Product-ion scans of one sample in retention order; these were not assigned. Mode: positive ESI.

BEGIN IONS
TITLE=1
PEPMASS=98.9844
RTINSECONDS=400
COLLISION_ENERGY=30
98.984 999
71.050 18
70.066 16
83.086 15
81.034 9
55.055 9
58.030 8
72.920 7
END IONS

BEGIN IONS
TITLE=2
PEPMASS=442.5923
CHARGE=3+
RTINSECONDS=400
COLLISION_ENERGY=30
442.596 999
598.336 548
175.120 412
598.836 245
562.812 193
576.335 172
576.833 149
157.133 124
585.834 109
599.337 95
END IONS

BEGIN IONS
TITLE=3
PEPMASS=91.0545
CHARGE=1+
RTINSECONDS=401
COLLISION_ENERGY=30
91.055 999
72.082 706
65.040 116
59.031 113
73.046 56
70.066 38
77.041 37
72.922 22
END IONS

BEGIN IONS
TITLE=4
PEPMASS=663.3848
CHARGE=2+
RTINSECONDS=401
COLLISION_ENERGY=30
654.378 999
654.886 873
175.120 650
645.873 399
655.380 369
633.368 206
646.371 192
576.336 179
1151.645 164
642.369 161
END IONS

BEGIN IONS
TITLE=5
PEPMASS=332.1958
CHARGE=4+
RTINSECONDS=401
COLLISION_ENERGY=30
287.081 999
404.901 587
177.068 530
405.234 446
175.118 241
405.567 145
387.196 126
562.815 118
498.283 112
381.218 94
END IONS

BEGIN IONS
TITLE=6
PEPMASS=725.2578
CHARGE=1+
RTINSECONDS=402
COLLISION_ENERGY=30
212.103 999
420.155 763
70.066 735
315.110 625
403.129 381
184.110 226
213.088 174
218.059 166
174.059 165
430.140 162
END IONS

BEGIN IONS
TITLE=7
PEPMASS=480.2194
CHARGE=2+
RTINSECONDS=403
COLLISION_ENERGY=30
186.088 999
133.060 957
87.056 928
159.093 919
158.092 691
88.040 510
230.078 458
130.065 450
244.107 386
247.105 371
END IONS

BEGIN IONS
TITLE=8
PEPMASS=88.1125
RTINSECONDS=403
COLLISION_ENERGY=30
70.066 999
72.999 86
56.050 40
69.071 34
72.045 29
68.050 25
71.069 25
END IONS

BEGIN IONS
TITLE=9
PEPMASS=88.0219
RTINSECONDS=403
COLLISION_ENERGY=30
70.066 999
72.999 88
69.071 68
56.051 35
68.050 26
END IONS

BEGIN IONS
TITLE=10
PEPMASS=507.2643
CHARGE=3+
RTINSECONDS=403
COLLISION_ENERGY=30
136.062 999
245.113 347
410.027 305
602.817 283
588.818 272
624.842 223
624.351 208
603.321 186
428.032 163
589.318 148
END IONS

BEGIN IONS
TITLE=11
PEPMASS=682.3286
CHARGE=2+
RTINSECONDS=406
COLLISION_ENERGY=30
129.102 999
1009.431 534
1010.434 234
835.359 205
1122.514 187
922.388 126
337.224 119
355.236 97
242.151 95
1123.520 81
END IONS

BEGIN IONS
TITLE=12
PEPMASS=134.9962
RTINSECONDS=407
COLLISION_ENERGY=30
84.960 999
107.049 344
79.055 120
91.055 115
95.050 81
106.074 71
72.922 68
61.969 64
132.970 61
END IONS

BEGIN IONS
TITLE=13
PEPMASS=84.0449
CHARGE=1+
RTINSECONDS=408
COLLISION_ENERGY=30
84.045 999
56.050 202
55.055 18
56.966 5
END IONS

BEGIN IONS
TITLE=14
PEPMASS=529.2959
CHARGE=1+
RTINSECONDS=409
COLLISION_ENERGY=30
529.297 999
413.282 754
160.060 592
370.244 124
414.287 75
88.076 52
309.887 36
61.068 35
129.102 35
54.015 35
END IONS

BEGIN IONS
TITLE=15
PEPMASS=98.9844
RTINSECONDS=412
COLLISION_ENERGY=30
98.984 999
71.050 13
83.086 12
81.071 11
55.055 11
72.922 7
END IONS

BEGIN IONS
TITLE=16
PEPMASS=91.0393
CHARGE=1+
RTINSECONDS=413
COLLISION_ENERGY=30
72.082 999
59.031 142
77.041 79
73.047 71
70.066 67
65.039 51
END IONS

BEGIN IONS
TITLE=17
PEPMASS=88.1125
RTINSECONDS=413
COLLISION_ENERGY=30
70.066 999
72.999 79
72.045 31
69.071 26
56.051 25
68.050 21
END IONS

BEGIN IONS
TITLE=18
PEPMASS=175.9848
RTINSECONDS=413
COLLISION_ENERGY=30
88.022 999
130.033 894
117.980 175
114.957 167
115.964 105
116.973 83
132.967 69
131.036 49
161.969 45
84.960 43
END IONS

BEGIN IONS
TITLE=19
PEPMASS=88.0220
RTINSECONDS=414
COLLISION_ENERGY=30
70.066 999
72.999 87
69.071 80
56.051 35
68.050 22
60.082 21
END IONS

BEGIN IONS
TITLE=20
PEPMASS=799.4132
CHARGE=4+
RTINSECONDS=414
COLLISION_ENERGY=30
731.428 999
400.145 588
732.424 432
703.428 384
618.336 359
668.866 342
235.118 271
547.795 269
942.467 229
795.420 218
END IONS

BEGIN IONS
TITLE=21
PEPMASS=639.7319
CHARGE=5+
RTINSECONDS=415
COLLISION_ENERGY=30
618.339 999
731.427 941
400.144 767
703.421 522
732.429 466
600.321 451
235.118 401
619.346 394
717.830 387
668.868 324
END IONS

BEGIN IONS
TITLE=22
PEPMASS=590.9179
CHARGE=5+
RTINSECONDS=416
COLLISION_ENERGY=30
618.339 999
731.431 764
235.118 421
732.426 362
698.392 347
619.347 344
1163.884 292
2160.933 284
1991.355 281
226.118 270
END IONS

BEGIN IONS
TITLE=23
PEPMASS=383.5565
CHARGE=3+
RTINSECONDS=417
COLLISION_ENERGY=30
86.097 999
129.102 408
354.184 278
707.352 249
570.306 247
84.081 143
110.072 130
231.124 117
199.181 102
247.160 93
END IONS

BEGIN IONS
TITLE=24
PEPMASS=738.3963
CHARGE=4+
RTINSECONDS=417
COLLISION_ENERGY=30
731.428 999
703.425 466
732.426 465
483.273 430
698.409 339
605.307 271
552.963 268
1282.339 263
600.324 256
483.768 232
END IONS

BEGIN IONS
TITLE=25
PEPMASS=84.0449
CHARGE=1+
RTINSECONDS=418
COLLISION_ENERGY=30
84.045 999
56.050 186
55.055 22
END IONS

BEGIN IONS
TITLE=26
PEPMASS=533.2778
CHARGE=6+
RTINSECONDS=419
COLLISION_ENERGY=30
731.412 999
3183.705 948
3183.534 901
785.952 839
1378.063 833
334.481 787
791.837 743
285.762 700
564.944 697
384.187 664
END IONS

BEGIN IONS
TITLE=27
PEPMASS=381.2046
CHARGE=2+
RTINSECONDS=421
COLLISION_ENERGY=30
129.102 999
90.056 648
175.072 606
354.838 510
88.040 382
102.055 295
72.082 275
84.081 246
201.087 232
86.097 223
END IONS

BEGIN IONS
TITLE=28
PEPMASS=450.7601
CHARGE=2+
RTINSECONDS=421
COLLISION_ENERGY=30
72.082 999
86.097 838
129.102 490
460.248 199
200.139 193
215.102 178
187.108 167
275.171 155
199.181 129
573.328 116
END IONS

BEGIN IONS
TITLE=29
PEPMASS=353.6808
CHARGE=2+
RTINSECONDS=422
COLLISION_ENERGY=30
170.061 999
245.113 981
159.093 528
70.066 379
129.102 332
132.082 253
69.931 142
246.117 106
171.064 92
144.080 73
END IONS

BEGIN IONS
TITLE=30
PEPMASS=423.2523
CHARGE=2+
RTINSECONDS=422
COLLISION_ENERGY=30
418.217 999
70.066 993
129.102 763
147.112 740
130.086 701
84.081 663
244.143 426
218.150 412
423.252 373
628.362 366
END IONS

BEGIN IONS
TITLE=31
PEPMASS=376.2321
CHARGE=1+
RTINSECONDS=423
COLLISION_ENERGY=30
88.076 999
169.087 896
112.079 624
52.988 586
155.131 548
END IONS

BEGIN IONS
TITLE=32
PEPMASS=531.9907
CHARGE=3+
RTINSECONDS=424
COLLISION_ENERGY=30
129.102 999
157.134 778
136.076 738
286.175 549
185.128 534
120.081 499
203.139 438
173.128 422
242.184 412
747.546 408
END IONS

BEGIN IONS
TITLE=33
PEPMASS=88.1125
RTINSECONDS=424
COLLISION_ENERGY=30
70.066 999
72.999 83
56.051 36
72.045 30
69.071 28
71.069 28
68.050 25
END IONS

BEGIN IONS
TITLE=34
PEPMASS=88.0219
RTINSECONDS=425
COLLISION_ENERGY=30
70.066 999
72.999 92
69.071 85
56.051 37
68.050 24
END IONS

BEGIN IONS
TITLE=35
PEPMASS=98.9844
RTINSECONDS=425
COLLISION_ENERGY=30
98.984 999
71.050 16
72.045 16
83.086 14
55.055 13
70.066 11
80.974 8
58.066 7
75.004 6
55.896 6
END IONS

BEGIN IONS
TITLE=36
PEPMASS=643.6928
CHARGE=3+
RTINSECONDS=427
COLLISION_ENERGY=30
225.099 999
186.124 622
1049.513 496
1162.605 348
562.634 313
1050.508 291
290.160 271
245.185 241
173.128 238
197.104 230
END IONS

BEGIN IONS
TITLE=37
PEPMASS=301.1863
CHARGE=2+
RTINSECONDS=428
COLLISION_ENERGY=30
86.097 999
359.239 840
197.128 692
246.157 411
129.066 302
157.133 294
185.128 262
189.124 204
288.201 196
84.045 196
END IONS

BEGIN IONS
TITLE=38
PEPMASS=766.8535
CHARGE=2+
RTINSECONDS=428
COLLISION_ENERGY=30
716.346 999
944.458 657
133.062 608
1116.515 435
1301.566 398
829.415 326
232.130 318
1302.586 295
186.087 273
1173.531 272
END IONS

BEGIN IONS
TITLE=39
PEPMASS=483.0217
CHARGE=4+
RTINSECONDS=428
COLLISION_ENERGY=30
225.099 999
1049.508 655
186.124 486
581.805 406
216.135 389
582.311 370
572.794 367
523.295 336
245.185 310
921.421 307
END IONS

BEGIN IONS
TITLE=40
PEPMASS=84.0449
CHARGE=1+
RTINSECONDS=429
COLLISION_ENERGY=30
84.045 999
56.050 197
55.055 26
56.966 5
END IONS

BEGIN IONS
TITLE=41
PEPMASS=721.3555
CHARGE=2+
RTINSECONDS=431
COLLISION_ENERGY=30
562.777 999
554.262 948
518.270 729
554.769 650
136.076 586
563.280 562
568.259 491
761.383 337
576.780 332
1124.540 285
END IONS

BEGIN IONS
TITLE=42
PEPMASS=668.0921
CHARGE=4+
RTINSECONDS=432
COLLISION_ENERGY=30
804.086 999
767.396 921
804.432 817
261.145 798
767.073 775
766.731 609
761.402 583
742.397 573
708.048 567
645.698 563
END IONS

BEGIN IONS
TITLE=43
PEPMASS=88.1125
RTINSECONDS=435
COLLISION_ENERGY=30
70.066 999
72.999 103
56.051 37
69.071 33
68.050 26
72.045 24
71.069 22
END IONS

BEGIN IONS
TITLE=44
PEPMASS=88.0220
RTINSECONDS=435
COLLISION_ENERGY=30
70.066 999
72.999 92
69.071 61
56.051 27
68.050 20
60.082 20
END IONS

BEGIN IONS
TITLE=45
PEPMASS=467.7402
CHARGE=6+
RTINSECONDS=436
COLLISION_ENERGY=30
413.732 999
676.814 608
625.310 342
479.258 321
370.217 290
2787.883 265
545.565 240
943.455 233
760.228 231
378.215 228
END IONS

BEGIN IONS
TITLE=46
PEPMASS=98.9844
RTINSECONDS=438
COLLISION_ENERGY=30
98.984 999
71.050 19
70.066 15
55.055 11
83.086 10
55.892 6
79.055 6
END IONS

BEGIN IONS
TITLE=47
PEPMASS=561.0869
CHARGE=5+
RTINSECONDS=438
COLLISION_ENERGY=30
676.814 999
677.315 822
741.362 735
740.865 458
625.310 447
688.365 402
734.385 381
226.118 376
689.034 367
427.202 364
END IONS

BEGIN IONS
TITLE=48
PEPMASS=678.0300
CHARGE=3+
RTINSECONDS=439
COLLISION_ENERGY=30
225.099 999
186.124 479
1162.605 467
1049.508 442
778.916 361
778.421 347
1050.508 322
1163.621 315
787.417 312
338.184 288
END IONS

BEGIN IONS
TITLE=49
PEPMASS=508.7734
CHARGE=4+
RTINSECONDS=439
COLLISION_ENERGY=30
410.026 999
225.099 809
186.124 539
572.794 446
1049.508 438
523.306 411
938.446 356
428.041 340
173.128 325
581.805 298
END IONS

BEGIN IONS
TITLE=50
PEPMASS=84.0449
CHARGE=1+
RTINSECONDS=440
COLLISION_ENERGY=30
84.045 999
56.050 183
55.055 21
END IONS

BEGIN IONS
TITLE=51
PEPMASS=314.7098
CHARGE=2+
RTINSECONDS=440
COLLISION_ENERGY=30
86.097 999
402.248 335
515.327 299
289.164 93
199.181 82
516.338 69
403.252 61
69.071 61
89.060 52
87.100 38
END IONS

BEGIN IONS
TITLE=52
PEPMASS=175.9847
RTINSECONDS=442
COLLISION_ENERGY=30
88.022 999
130.032 907
114.957 148
117.980 137
115.964 78
116.973 69
132.967 63
131.036 53
84.960 43
161.969 36
END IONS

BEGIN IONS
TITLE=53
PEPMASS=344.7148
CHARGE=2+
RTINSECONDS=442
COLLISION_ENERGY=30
72.082 999
133.086 453
129.102 406
89.060 401
201.122 243
230.151 210
256.102 182
260.196 179
229.118 110
361.242 92
END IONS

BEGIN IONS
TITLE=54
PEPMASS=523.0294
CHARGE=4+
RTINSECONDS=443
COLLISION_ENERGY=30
152.057 999
225.099 778
290.165 497
1049.508 360
186.124 357
1399.911 332
157.555 318
572.794 302
938.446 295
1842.182 284
END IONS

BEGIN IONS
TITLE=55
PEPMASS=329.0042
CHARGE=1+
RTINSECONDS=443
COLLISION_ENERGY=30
98.984 999
174.993 82
117.054 37
176.988 35
89.060 32
72.074 19
88.076 17
133.086 13
155.071 11
140.942 11
END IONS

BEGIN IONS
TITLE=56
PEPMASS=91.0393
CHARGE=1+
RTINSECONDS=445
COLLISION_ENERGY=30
72.082 999
59.031 135
69.905 120
77.041 96
73.047 88
70.066 84
65.039 43
60.020 27
58.034 26
END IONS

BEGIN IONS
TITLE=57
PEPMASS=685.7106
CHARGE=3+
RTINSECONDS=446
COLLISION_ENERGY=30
911.998 999
912.494 912
912.988 514
797.464 377
797.955 312
570.851 213
455.187 189
903.979 178
913.488 173
733.424 171
END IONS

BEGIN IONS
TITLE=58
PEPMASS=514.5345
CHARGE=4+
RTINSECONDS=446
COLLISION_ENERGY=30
684.900 999
685.408 749
685.906 337
628.362 327
628.870 254
199.181 231
571.820 222
456.943 199
911.997 172
572.326 152
END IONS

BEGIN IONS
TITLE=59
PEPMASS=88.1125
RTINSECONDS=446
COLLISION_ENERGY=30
70.066 999
72.999 101
56.050 36
69.071 32
72.045 30
71.069 29
68.050 25
END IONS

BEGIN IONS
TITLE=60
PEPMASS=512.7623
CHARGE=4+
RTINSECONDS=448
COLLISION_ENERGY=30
518.279 999
783.409 949
625.340 795
425.257 704
417.246 641
156.078 628
646.368 619
486.239 566
288.206 528
486.738 471
END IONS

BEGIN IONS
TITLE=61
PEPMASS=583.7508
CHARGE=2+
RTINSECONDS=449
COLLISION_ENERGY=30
136.062 999
86.097 911
551.916 446
182.082 348
312.050 304
187.071 268
165.054 249
279.096 194
229.118 189
97.029 186
END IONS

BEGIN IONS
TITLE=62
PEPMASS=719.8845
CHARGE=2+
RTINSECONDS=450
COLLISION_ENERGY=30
288.118 999
1123.661 742
185.164 642
798.414 624
213.087 422
1226.621 372
1124.666 361
1011.539 293
1227.607 249
799.426 248
END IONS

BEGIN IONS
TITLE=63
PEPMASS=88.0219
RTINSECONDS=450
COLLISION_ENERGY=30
70.066 999
72.999 87
69.071 56
56.050 44
END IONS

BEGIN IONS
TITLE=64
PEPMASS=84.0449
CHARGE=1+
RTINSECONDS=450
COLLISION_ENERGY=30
84.045 999
56.050 200
55.055 25
71.952 7
56.966 6
53.003 5
END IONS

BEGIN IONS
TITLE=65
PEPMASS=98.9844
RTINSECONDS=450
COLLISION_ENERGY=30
98.984 999
55.055 13
70.066 12
83.086 11
71.050 10
81.071 9
79.055 8
58.030 6
END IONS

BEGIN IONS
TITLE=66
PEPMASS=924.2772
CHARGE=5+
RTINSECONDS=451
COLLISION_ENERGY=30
1316.678 999
1317.676 717
1318.673 311
1062.559 260
1170.611 259
658.840 245
1062.821 232
977.519 205
1042.510 198
822.426 194
END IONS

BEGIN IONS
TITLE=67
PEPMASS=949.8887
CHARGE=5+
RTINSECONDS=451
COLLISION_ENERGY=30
1444.721 999
1445.713 638
1094.571 355
977.521 354
819.672 339
1101.574 338
1031.521 309
722.874 302
1101.915 295
1094.331 294
END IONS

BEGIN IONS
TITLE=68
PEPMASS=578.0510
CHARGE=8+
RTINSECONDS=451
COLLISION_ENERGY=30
658.842 999
585.251 594
659.340 374
515.248 355
661.320 328
869.452 255
442.235 240
827.441 210
639.365 209
344.130 209
END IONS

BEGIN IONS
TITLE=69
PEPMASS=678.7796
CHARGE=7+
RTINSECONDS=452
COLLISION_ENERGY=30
722.872 999
585.249 747
723.369 679
714.358 390
916.362 355
716.296 322
442.234 313
656.362 304
723.865 273
787.318 270
END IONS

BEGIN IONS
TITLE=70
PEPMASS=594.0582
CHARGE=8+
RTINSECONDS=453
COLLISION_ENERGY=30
585.250 999
722.871 618
723.368 482
714.358 453
403.228 445
716.299 428
532.271 376
442.236 364
656.363 363
785.408 331
END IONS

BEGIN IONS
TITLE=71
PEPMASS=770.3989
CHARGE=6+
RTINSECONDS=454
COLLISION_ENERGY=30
658.840 999
1316.678 787
659.340 756
661.320 506
1317.678 476
774.397 449
1004.501 432
875.465 413
916.373 405
774.156 386
END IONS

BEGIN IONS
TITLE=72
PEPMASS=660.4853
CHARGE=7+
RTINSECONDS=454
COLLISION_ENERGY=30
658.839 999
585.254 771
515.248 258
716.286 246
774.399 242
650.329 241
785.409 239
649.826 224
442.235 219
643.308 213
END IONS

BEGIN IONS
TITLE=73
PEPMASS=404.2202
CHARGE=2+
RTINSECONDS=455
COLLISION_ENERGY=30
336.206 999
318.193 972
70.066 760
86.097 670
84.045 542
237.134 480
132.102 390
110.072 390
209.140 281
101.072 270
END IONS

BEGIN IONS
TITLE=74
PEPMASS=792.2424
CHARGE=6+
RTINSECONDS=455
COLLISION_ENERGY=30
722.872 999
723.371 776
916.371 464
789.365 392
827.934 386
723.870 386
1444.725 375
714.359 339
774.150 332
826.423 330
END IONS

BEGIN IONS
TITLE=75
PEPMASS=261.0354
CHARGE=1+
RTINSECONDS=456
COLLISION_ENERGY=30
233.042 999
102.037 455
85.029 348
132.011 230
261.038 216
201.111 70
172.042 57
185.080 53
189.998 52
60.082 51
END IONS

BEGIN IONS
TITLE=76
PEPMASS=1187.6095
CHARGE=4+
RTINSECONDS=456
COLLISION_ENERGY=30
1444.724 999
1445.715 715
1459.099 705
1459.416 519
1187.627 511
1458.782 478
1465.782 408
1101.573 375
1101.921 358
1654.882 351
END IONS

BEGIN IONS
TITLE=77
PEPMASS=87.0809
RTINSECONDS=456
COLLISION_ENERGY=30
70.066 999
69.071 517
72.999 130
56.051 68
68.050 42
58.066 31
61.012 27
53.003 24
END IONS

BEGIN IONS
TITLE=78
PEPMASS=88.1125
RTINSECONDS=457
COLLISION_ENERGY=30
70.066 999
72.999 85
56.051 48
69.070 47
72.045 33
68.050 26
60.082 19
END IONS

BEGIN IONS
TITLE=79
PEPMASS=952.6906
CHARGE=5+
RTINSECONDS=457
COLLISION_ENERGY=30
1458.731 999
1459.739 756
1170.609 494
1101.574 472
729.872 443
1369.714 436
355.158 418
1465.777 379
1042.507 375
1101.922 367
END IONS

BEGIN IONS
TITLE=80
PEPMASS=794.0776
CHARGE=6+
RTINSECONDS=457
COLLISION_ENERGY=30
729.873 999
730.380 843
901.455 503
785.407 490
916.348 467
355.158 451
803.391 442
774.151 428
907.467 425
656.363 403
END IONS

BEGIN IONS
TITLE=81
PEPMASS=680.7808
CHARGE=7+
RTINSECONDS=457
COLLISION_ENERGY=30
729.874 999
730.381 896
585.247 662
656.366 385
730.883 366
716.299 361
916.360 335
442.233 314
785.411 299
638.337 290
END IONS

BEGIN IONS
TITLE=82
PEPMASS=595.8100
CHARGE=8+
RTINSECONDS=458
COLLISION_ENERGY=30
585.249 999
729.873 472
417.246 426
716.280 391
543.278 382
656.368 373
628.378 354
730.388 345
785.406 341
355.161 336
END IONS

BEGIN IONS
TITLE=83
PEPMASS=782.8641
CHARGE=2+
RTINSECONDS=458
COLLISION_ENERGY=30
585.293 999
813.419 929
1170.540 888
985.459 790
1241.609 576
262.072 553
136.075 541
1171.530 494
279.096 462
698.391 443
END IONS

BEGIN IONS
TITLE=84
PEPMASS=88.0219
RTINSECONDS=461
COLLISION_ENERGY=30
70.066 999
72.999 94
69.071 79
56.050 44
68.050 29
60.082 22
END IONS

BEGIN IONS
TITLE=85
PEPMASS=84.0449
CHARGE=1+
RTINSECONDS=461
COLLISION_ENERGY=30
84.045 999
56.050 187
55.055 28
71.952 8
56.966 6
END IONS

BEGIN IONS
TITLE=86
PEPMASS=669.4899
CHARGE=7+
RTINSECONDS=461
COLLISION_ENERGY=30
679.860 999
903.475 856
569.261 784
689.360 774
886.376 663
1032.529 637
560.312 551
773.317 492
680.368 473
690.374 404
END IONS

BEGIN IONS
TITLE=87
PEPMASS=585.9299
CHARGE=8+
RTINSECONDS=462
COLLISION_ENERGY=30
679.861 999
569.255 777
689.358 717
680.368 594
903.489 576
1032.529 444
560.312 403
580.821 329
802.445 324
773.317 292
END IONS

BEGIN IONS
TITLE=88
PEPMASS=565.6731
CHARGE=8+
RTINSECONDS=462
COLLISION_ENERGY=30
569.257 999
679.860 823
689.355 754
903.485 704
1032.526 648
680.365 624
560.321 412
802.441 390
1033.530 355
1358.713 340
END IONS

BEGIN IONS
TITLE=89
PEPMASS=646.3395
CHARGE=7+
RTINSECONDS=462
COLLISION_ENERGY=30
679.860 999
689.355 833
569.258 798
903.486 770
680.365 762
1032.525 730
886.366 664
1358.714 486
802.443 458
1033.533 403
END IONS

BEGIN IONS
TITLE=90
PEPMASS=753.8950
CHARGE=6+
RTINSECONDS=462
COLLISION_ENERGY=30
886.368 999
679.876 812
1358.713 762
903.485 684
1032.524 683
689.356 632
680.365 610
1359.757 468
802.442 387
569.257 383
END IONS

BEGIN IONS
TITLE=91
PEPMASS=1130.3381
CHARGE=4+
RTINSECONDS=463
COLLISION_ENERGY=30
1358.710 999
1388.744 936
1388.400 783
1389.088 764
1359.754 673
1389.382 478
1388.057 320
1360.751 270
1389.726 256
1382.726 228
END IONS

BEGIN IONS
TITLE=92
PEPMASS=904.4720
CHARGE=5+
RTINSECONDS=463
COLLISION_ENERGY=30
1358.711 999
1041.807 827
1359.708 707
1042.062 634
1041.552 622
1032.524 611
679.875 427
1174.649 391
689.355 380
680.364 341
END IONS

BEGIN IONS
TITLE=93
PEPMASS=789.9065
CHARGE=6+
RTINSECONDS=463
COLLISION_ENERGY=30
787.896 999
788.400 777
886.368 727
905.444 494
887.364 343
1248.613 323
1119.578 314
917.511 310
935.263 309
776.384 291
END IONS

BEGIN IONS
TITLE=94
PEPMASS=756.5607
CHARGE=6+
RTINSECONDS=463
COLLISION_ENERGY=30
679.860 999
1032.525 618
689.355 600
902.350 599
1358.719 491
802.442 478
1359.705 436
680.372 434
903.489 361
569.261 353
END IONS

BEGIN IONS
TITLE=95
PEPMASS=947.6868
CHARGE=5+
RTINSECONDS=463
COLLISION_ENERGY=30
1095.806 999
1096.081 957
1095.565 883
1096.322 633
1574.821 528
905.441 522
787.915 472
1575.825 406
1095.325 394
788.398 344
END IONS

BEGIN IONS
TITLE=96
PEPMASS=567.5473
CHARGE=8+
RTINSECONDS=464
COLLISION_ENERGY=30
569.257 999
679.861 974
689.355 957
1032.528 750
917.508 731
903.489 720
686.878 698
680.368 663
1046.547 651
687.373 644
END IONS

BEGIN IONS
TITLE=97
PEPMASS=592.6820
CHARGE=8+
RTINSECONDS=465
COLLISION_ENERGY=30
787.897 999
569.258 908
788.400 791
905.445 587
776.382 395
519.286 376
1119.582 364
1248.609 348
788.902 347
688.858 295
END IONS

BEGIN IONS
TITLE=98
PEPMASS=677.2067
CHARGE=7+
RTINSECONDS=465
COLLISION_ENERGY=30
787.897 999
788.400 739
886.369 543
569.258 479
905.420 463
788.904 362
776.384 329
1248.609 320
1119.580 292
519.286 278
END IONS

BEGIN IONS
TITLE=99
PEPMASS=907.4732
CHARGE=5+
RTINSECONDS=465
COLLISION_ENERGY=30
1045.296 999
1358.717 991
679.864 792
1045.809 784
1045.552 774
904.494 692
903.489 643
1372.758 642
1046.518 637
1032.526 633
END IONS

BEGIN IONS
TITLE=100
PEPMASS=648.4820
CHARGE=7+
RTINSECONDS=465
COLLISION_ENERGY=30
680.362 999
569.261 866
679.863 853
1046.547 805
903.489 681
687.373 675
917.508 636
689.377 621
1032.529 568
686.878 565
END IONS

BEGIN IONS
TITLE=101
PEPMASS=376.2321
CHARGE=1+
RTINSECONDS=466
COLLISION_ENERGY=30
129.102 999
219.135 795
120.081 427
173.128 421
347.927 399
169.087 383
292.746 358
72.082 352
157.098 350
132.103 347
END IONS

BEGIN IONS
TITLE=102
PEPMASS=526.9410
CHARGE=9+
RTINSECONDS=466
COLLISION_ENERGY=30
905.443 999
788.395 737
569.261 635
787.899 634
456.212 490
1248.612 453
1018.512 429
519.287 417
1120.544 407
648.336 399
END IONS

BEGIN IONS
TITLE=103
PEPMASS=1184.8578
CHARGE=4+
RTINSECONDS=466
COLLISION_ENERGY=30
1460.738 999
1461.109 927
1574.823 911
1460.421 879
1184.875 722
1575.830 712
1461.427 579
1460.103 369
1461.745 289
1576.778 269
END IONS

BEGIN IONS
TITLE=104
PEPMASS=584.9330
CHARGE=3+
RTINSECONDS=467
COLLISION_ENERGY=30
166.087 999
233.096 807
188.073 653
246.076 528
551.929 516
136.062 419
263.101 391
376.117 375
201.122 356
261.089 338
END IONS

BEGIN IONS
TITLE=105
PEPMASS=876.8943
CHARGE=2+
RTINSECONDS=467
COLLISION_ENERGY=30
233.096 999
376.117 646
1117.491 619
261.089 507
1213.589 416
1118.484 401
263.101 398
1114.521 341
1002.488 335
246.076 333
END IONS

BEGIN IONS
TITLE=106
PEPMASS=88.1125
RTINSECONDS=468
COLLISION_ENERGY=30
70.066 999
72.999 94
56.051 45
69.070 38
72.045 29
68.050 28
71.069 21
END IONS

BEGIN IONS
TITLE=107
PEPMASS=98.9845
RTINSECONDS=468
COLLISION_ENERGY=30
98.984 999
71.050 17
83.086 13
55.055 10
70.066 8
82.944 6
82.030 6
END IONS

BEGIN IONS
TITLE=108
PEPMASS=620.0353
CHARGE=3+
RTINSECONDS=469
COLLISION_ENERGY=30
750.948 999
751.454 955
756.442 642
755.950 633
742.952 625
199.109 456
330.205 437
764.958 421
743.450 409
171.114 400
END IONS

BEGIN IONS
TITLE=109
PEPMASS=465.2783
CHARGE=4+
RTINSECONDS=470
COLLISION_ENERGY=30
132.102 999
621.382 764
656.919 707
750.948 696
755.951 585
621.880 558
756.443 550
751.454 520
706.417 517
705.428 451
END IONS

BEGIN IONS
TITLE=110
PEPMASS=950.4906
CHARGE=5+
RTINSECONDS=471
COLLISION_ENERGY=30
1099.327 999
1099.085 662
1099.811 650
1099.569 535
1100.088 453
794.913 442
947.481 410
919.458 363
950.503 348
795.423 325
END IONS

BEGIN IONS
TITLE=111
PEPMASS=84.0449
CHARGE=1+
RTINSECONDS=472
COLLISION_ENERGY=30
84.045 999
56.050 175
55.055 33
71.953 6
END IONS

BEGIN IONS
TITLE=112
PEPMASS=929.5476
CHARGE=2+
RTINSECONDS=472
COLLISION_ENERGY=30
929.539 999
873.502 157
873.012 118
908.036 109
921.048 95
907.548 93
330.200 91
999.607 58
921.556 46
908.536 45
END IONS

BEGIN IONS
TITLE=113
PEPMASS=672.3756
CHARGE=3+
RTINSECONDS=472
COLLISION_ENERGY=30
811.482 999
821.401 558
740.444 522
223.155 513
1010.605 334
251.151 320
1081.636 313
812.477 300
457.258 279
939.592 279
END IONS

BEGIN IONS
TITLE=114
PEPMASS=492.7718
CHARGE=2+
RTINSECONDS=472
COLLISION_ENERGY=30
72.082 999
205.081 925
70.603 411
129.102 401
70.066 341
90.056 333
369.179 303
187.071 291
155.082 263
86.097 250
END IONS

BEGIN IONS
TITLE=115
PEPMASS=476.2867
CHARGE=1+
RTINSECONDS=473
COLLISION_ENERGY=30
115.056 999
159.083 581
203.109 215
114.060 153
133.066 94
89.060 60
158.087 57
71.050 38
103.057 29
160.087 28
END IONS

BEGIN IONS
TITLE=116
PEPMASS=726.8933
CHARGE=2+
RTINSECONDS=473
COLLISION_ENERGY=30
302.134 999
1123.661 761
812.415 752
185.164 744
213.088 558
1124.663 448
911.506 409
1240.638 387
1151.630 317
1025.547 306
END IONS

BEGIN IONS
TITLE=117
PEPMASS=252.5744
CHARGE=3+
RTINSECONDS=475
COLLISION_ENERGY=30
58.066 999
140.144 620
98.984 482
57.071 208
365.314 202
308.788 190
197.117 163
71.470 145
193.085 115
477.432 109
END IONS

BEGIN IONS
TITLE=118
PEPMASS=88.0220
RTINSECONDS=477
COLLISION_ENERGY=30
70.066 999
72.999 109
69.071 76
56.051 43
END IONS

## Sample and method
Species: Homo sapiens
MS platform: Agilent 6545 QTOF
Run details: extract: 80% methanol; genotype: KDM2B knockdown (shKDM2B); strain: MDA-MB-231; material: breast cancer cells; chromatography: Reversed phase; Agilent InfityLab Poroshell 120 SB-C18 (100 x 2.1mm, 2.7um)
Study: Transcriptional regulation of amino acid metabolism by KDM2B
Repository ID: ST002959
